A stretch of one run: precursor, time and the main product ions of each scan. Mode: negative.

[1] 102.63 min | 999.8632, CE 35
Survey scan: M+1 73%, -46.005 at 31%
MZ = [589.914, 621.122, 689.616, 717.635, 745.806, 813.477, 862.041, 919.737, 948.031, 959.620, 961.847, 981.785, 983.356, 984.438]
intensity = [46, 28, 86, 68, 42, 35, 52, 85, 29, 81, 72, 38, 100, 96]

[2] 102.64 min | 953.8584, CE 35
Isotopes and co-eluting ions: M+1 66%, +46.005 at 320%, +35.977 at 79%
MZ = [699.562, 700.677, 938.785]
intensity = [22, 67, 100]

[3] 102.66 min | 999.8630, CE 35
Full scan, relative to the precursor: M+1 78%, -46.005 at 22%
MZ = [296.230, 636.737, 663.525, 809.930, 830.721, 832.747, 846.132, 938.895, 951.804, 954.410, 955.838, 957.172, 961.265, 982.354]
intensity = [14, 9, 17, 18, 24, 19, 15, 18, 16, 11, 9, 13, 21, 100]

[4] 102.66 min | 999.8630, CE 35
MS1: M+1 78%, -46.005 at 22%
MZ = [489.133, 621.474, 773.818, 821.926, 833.876, 841.725, 853.916, 905.799, 917.008, 947.587, 965.817, 967.802, 983.762, 984.618]
intensity = [17, 11, 11, 16, 19, 16, 13, 100, 12, 22, 10, 19, 33, 30]

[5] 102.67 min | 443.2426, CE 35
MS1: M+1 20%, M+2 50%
MZ = [243.062, 292.991, 313.176, 355.138, 380.785, 383.319, 387.392, 389.344, 399.052, 407.193, 412.371, 413.490, 424.413, 425.356]
intensity = [12, 24, 12, 9, 13, 28, 30, 15, 34, 56, 9, 14, 42, 100]

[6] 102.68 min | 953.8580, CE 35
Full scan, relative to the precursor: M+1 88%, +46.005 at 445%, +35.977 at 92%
MZ = [699.795, 700.660, 938.326, 938.937]
intensity = [31, 71, 10, 100]

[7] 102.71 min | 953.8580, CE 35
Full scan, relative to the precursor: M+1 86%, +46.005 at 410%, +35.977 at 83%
MZ = [699.741, 937.819]
intensity = [82, 100]

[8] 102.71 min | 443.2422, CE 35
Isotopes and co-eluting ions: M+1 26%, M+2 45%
MZ = [243.158, 292.992, 339.687, 371.169, 380.934, 382.293, 383.376, 385.171, 387.328, 397.191, 399.342, 407.412, 424.380, 425.424]
intensity = [16, 43, 14, 11, 16, 33, 42, 20, 31, 36, 64, 43, 55, 100]

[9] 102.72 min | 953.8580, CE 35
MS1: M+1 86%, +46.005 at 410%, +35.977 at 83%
MZ = [699.687, 700.669, 938.238, 938.969]
intensity = [27, 57, 10, 100]

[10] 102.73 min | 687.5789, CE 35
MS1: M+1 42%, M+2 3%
MZ = [585.533, 601.806, 603.538, 621.647, 625.453, 627.772, 629.426, 631.299, 642.290, 643.720, 645.405, 646.114, 652.780, 671.748]
intensity = [7, 5, 6, 7, 7, 14, 8, 12, 7, 41, 42, 15, 5, 100]

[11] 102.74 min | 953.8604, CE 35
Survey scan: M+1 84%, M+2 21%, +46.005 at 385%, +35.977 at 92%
MZ = [699.615, 937.877]
intensity = [79, 100]

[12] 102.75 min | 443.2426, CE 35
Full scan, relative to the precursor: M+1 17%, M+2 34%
MZ = [293.063, 353.291, 380.434, 381.323, 383.277, 385.217, 387.411, 389.074, 399.385, 405.349, 407.293, 409.426, 424.333, 425.305]
intensity = [32, 10, 7, 9, 38, 17, 24, 11, 46, 11, 36, 6, 47, 100]

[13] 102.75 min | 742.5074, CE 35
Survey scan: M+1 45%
MZ = [412.243, 697.878, 723.676, 724.618]
intensity = [100, 2, 5, 16]

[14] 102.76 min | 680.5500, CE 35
MZ = [281.165, 381.004, 592.011, 605.659, 607.626, 617.684, 618.677, 619.804, 620.614, 635.659, 636.359, 644.297, 661.568, 662.654]
intensity = [12, 8, 12, 8, 15, 8, 11, 13, 7, 15, 28, 18, 96, 100]

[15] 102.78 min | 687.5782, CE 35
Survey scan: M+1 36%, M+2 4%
MZ = [587.253, 601.520, 605.073, 617.540, 627.767, 629.473, 643.013, 643.656, 645.699, 651.712, 653.008, 661.374, 671.641, 673.630]
intensity = [9, 18, 13, 10, 30, 30, 83, 87, 100, 10, 23, 15, 100, 15]

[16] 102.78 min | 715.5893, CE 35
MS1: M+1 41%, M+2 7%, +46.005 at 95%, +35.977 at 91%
MZ = [461.316, 699.615]
intensity = [47, 100]

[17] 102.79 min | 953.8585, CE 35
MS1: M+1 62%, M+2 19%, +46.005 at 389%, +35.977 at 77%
MZ = [699.668, 937.801]
intensity = [83, 100]

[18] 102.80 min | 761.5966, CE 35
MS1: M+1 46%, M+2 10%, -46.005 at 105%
MZ = [507.246, 508.379, 699.802, 701.500, 703.646, 715.357, 717.012, 717.816, 725.528, 741.138, 743.650, 745.457, 746.628, 761.595]
intensity = [20, 11, 15, 11, 16, 8, 13, 19, 8, 11, 80, 26, 16, 100]

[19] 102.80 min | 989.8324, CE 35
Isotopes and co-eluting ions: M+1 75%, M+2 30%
MZ = [752.818, 764.293, 803.922, 818.910, 901.880, 902.983, 915.801, 946.608, 949.952, 971.959]
intensity = [39, 8, 13, 13, 17, 24, 23, 37, 9, 100]

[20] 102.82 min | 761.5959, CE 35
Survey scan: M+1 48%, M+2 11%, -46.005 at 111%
MZ = [507.270, 508.367, 699.785, 703.710, 707.615, 715.992, 716.884, 717.731, 725.505, 740.959, 743.552, 744.681, 745.509, 746.695]
intensity = [35, 21, 13, 10, 10, 18, 13, 35, 14, 10, 100, 24, 27, 30]

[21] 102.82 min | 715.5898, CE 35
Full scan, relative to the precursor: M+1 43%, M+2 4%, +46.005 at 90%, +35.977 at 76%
MZ = [461.436, 699.633]
intensity = [47, 100]

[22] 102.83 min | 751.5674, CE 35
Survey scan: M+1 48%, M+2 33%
MZ = [649.681, 663.679, 675.729, 677.789, 683.334, 688.567, 691.583, 705.501, 707.670, 715.447, 716.755, 730.948, 732.633, 733.624]
intensity = [11, 8, 12, 10, 23, 20, 30, 15, 12, 83, 9, 10, 62, 100]

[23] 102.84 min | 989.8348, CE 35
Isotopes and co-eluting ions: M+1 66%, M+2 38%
MZ = [539.416, 563.862, 617.761, 655.360, 799.631, 929.539, 943.956, 945.844, 953.476, 970.878, 971.776, 973.687]
intensity = [27, 20, 25, 45, 57, 54, 58, 100, 18, 18, 18, 20]

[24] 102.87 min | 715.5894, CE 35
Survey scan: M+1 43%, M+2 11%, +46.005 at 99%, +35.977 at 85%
MZ = [461.350, 699.591]
intensity = [42, 100]

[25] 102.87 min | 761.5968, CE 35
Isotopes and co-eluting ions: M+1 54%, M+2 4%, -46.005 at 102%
MZ = [507.354, 508.474, 673.594, 693.637, 699.881, 703.768, 715.375, 717.165, 717.896, 725.283, 743.722, 744.768, 745.602, 746.508]
intensity = [21, 12, 8, 10, 13, 22, 10, 13, 23, 13, 100, 21, 20, 12]

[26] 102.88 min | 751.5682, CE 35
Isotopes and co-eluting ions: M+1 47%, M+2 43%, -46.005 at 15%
MZ = [535.495, 683.365, 689.015, 689.709, 690.598, 691.647, 693.624, 705.678, 707.627, 715.481, 716.596, 730.950, 732.748, 733.696]
intensity = [15, 28, 14, 13, 17, 32, 16, 19, 20, 66, 17, 35, 100, 83]

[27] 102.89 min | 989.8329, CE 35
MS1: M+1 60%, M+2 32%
MZ = [483.449, 690.055, 703.297, 705.465, 865.204, 901.860, 909.830, 915.639, 921.830, 925.373, 950.503, 954.717, 971.366]
intensity = [68, 33, 14, 64, 19, 33, 37, 42, 85, 56, 45, 19, 100]

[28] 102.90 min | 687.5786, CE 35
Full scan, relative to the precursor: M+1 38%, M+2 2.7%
MZ = [281.337, 587.888, 614.438, 616.347, 624.685, 625.704, 628.099, 641.797, 642.673, 644.601, 645.638, 669.745, 670.442, 671.645]
intensity = [4, 5, 5, 6, 5, 8, 7, 25, 100, 22, 4, 11, 12, 12]

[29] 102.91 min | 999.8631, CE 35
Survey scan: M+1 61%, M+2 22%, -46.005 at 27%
MZ = [563.716, 697.622, 744.671, 785.809, 798.333, 867.690, 893.763, 954.046, 955.901, 979.909, 981.719, 982.427, 984.965, 999.859]
intensity = [5, 7, 5, 10, 4, 8, 4, 4, 4, 4, 31, 23, 19, 100]

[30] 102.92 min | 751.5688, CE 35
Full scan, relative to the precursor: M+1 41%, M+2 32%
MZ = [677.396, 683.414, 689.826, 690.990, 691.760, 704.796, 705.611, 706.622, 707.637, 714.866, 715.627, 731.040, 732.629, 733.706]
intensity = [17, 23, 17, 27, 33, 16, 18, 18, 34, 18, 69, 15, 69, 100]

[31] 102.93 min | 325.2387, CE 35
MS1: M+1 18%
MZ = [169.919, 183.098, 183.939, 197.033, 197.984, 253.193, 257.253, 261.305, 263.042, 267.211, 279.206, 281.271, 307.299]
intensity = [3, 53, 13, 3, 4, 100, 4, 4, 5, 3, 2, 41, 31]

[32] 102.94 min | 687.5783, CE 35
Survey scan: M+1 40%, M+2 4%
MZ = [641.626, 643.591, 669.636]
intensity = [100, 2, 3]

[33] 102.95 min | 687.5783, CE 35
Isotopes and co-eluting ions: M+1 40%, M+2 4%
MZ = [295.275, 505.743, 579.629, 624.901, 628.075, 630.595, 641.821, 642.671, 643.447, 644.574, 648.009, 669.215, 670.451, 671.816]
intensity = [6, 5, 5, 7, 6, 5, 21, 100, 15, 18, 7, 6, 24, 12]

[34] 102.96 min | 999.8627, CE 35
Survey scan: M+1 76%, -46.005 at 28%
MZ = [614.159, 698.957, 802.735, 809.896, 939.886, 941.705, 942.693, 953.468, 955.865, 981.701, 982.570, 984.470, 995.004]
intensity = [4, 4, 5, 5, 13, 7, 5, 6, 4, 100, 45, 3, 13]

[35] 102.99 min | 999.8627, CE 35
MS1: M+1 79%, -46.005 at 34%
MZ = [575.141, 632.272, 723.185, 759.652, 767.148, 841.902, 872.186, 885.667, 910.022, 941.716, 980.141, 981.577, 982.784, 990.918]
intensity = [6, 4, 4, 4, 9, 11, 4, 5, 4, 8, 4, 42, 100, 5]

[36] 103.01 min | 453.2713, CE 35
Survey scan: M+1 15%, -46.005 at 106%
MZ = [391.442, 393.428, 407.295, 409.480, 434.841]
intensity = [9, 2, 100, 4, 7]

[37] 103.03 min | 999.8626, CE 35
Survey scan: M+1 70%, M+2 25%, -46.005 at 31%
MZ = [432.853, 630.579, 746.391, 810.510, 812.843, 831.535, 882.548, 957.110, 967.411, 982.435, 983.498, 985.661, 988.321, 991.785]
intensity = [36, 7, 14, 10, 11, 31, 6, 46, 34, 100, 71, 10, 10, 18]

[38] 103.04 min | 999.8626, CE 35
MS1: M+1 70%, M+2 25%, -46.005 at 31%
MZ = [493.653, 615.716, 631.759, 715.453, 745.974, 783.831, 790.074, 802.906, 811.644, 841.663, 910.362, 957.893, 981.771, 983.730]
intensity = [18, 18, 12, 24, 12, 12, 25, 17, 17, 15, 33, 100, 12, 90]

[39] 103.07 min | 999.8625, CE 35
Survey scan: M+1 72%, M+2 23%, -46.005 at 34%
MZ = [556.645, 557.535, 768.822, 789.092, 846.746, 870.808, 928.369, 935.226, 942.087, 957.059, 972.656, 982.293, 982.985, 983.625]
intensity = [28, 10, 8, 10, 12, 9, 14, 20, 8, 26, 20, 100, 36, 10]

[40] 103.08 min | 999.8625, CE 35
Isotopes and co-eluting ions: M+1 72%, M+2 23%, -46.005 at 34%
MZ = [431.129, 575.327, 617.480, 639.427, 740.561, 761.348, 871.500, 879.819, 918.966, 957.836, 971.263, 981.816, 983.229, 984.596]
intensity = [17, 13, 20, 16, 10, 23, 28, 16, 23, 20, 13, 14, 40, 100]

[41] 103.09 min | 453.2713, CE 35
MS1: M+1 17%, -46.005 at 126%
MZ = [395.488, 407.285, 409.457, 417.236, 434.751, 435.352]
intensity = [2, 100, 4, 2, 4, 12]

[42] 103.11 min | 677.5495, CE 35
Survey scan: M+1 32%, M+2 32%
MZ = [593.009, 603.489, 612.732, 615.573, 616.442, 617.620, 619.326, 631.693, 632.866, 633.757, 641.315, 657.126, 658.730, 659.693]
intensity = [8, 9, 9, 47, 8, 19, 21, 14, 28, 34, 19, 7, 27, 100]

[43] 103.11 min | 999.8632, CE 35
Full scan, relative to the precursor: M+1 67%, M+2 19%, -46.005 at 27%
MZ = [552.410, 572.883, 621.466, 655.406, 700.245, 747.929, 797.182, 877.130, 883.768, 902.036, 958.758, 960.701, 982.540, 983.155]
intensity = [33, 23, 21, 17, 18, 21, 57, 42, 18, 34, 72, 34, 100, 40]

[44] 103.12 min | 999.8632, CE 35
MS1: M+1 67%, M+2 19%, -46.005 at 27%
MZ = [327.044, 656.117, 762.273, 806.170, 813.943, 832.832, 880.013, 898.142, 957.407, 963.298, 973.310, 983.457, 984.390, 994.656]
intensity = [15, 18, 18, 15, 25, 16, 24, 15, 17, 15, 15, 85, 100, 15]

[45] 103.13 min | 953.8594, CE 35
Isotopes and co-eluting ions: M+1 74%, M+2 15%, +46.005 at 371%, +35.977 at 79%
MZ = [699.635, 700.630, 938.317, 938.982]
intensity = [26, 68, 12, 100]

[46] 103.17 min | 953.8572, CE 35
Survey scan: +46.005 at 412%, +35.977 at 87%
MZ = [699.709, 937.840]
intensity = [80, 100]

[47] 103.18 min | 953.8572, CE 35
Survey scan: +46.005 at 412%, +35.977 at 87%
MZ = [699.614, 700.609, 938.163, 938.869]
intensity = [24, 65, 5, 100]

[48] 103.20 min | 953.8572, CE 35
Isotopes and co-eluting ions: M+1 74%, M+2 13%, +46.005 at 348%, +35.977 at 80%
MZ = [699.097, 699.706, 937.805]
intensity = [3, 87, 100]

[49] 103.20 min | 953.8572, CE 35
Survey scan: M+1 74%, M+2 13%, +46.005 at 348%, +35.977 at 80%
MZ = [699.590, 700.560, 938.869]
intensity = [21, 58, 100]

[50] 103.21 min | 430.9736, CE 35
MZ = [143.914, 144.958, 159.896, 161.954, 168.893, 176.955, 281.048, 386.341, 394.387, 397.379, 410.254, 412.254, 413.279, 415.311]
intensity = [6, 8, 8, 6, 17, 6, 25, 5, 13, 10, 5, 100, 17, 22]

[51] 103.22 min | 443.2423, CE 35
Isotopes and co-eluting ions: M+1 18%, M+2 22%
MZ = [255.153, 293.143, 295.227, 353.242, 369.441, 371.401, 381.308, 383.281, 387.471, 397.295, 399.379, 407.283, 413.673, 425.440]
intensity = [9, 37, 12, 8, 11, 8, 15, 36, 32, 19, 34, 52, 9, 100]

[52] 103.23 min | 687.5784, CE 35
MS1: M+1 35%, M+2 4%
MZ = [605.130, 617.544, 621.560, 625.157, 627.704, 629.263, 631.712, 643.427, 645.064, 645.759, 653.450, 671.642, 672.688, 673.577]
intensity = [7, 12, 7, 6, 17, 17, 7, 53, 13, 83, 13, 100, 20, 16]

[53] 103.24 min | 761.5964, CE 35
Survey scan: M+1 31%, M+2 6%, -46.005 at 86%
MZ = [507.289, 508.307, 673.548, 699.751, 701.527, 715.652, 716.657, 717.725, 725.407, 740.803, 743.623, 744.719, 745.533, 746.581]
intensity = [35, 23, 10, 18, 13, 23, 10, 32, 12, 9, 100, 12, 19, 23]

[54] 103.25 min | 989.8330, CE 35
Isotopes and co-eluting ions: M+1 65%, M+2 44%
MZ = [547.659, 577.726, 603.830, 627.288, 672.900, 735.265, 750.612, 834.226, 927.811, 945.987, 953.372, 959.808, 971.645]
intensity = [70, 94, 27, 34, 36, 36, 59, 32, 37, 100, 29, 22, 95]

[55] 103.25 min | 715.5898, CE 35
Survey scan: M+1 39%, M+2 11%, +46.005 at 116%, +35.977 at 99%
MZ = [461.403, 699.647]
intensity = [41, 100]

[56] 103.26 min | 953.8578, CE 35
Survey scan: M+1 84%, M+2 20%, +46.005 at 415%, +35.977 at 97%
MZ = [699.614, 937.845]
intensity = [79, 100]

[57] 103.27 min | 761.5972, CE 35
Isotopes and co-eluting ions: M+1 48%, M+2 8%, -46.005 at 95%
MZ = [507.236, 508.207, 673.742, 699.719, 701.368, 715.406, 716.974, 717.796, 725.515, 743.621, 744.526, 745.441, 746.517, 761.599]
intensity = [29, 14, 6, 8, 9, 6, 10, 18, 8, 74, 16, 22, 25, 100]

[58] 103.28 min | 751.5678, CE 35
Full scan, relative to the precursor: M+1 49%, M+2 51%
MZ = [647.642, 649.427, 663.690, 683.295, 690.783, 691.709, 692.726, 693.712, 705.750, 706.934, 715.415, 731.063, 732.697, 733.748]
intensity = [14, 19, 17, 18, 14, 39, 26, 17, 16, 19, 100, 16, 50, 72]

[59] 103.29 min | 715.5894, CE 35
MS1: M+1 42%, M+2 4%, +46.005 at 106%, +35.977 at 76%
MZ = [461.367, 699.601]
intensity = [42, 100]

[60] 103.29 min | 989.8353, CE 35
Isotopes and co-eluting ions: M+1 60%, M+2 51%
MZ = [540.095, 629.682, 647.055, 676.044, 701.582, 794.554, 799.642, 895.512, 936.011, 945.531, 946.152, 961.424, 971.987, 973.964]
intensity = [23, 18, 24, 12, 23, 43, 66, 24, 26, 26, 44, 21, 38, 100]

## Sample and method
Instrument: LTQ-FT (Thermo Fisher Scientific)
Sample: blank or medium control
Project: LC-MS analysis of parsley
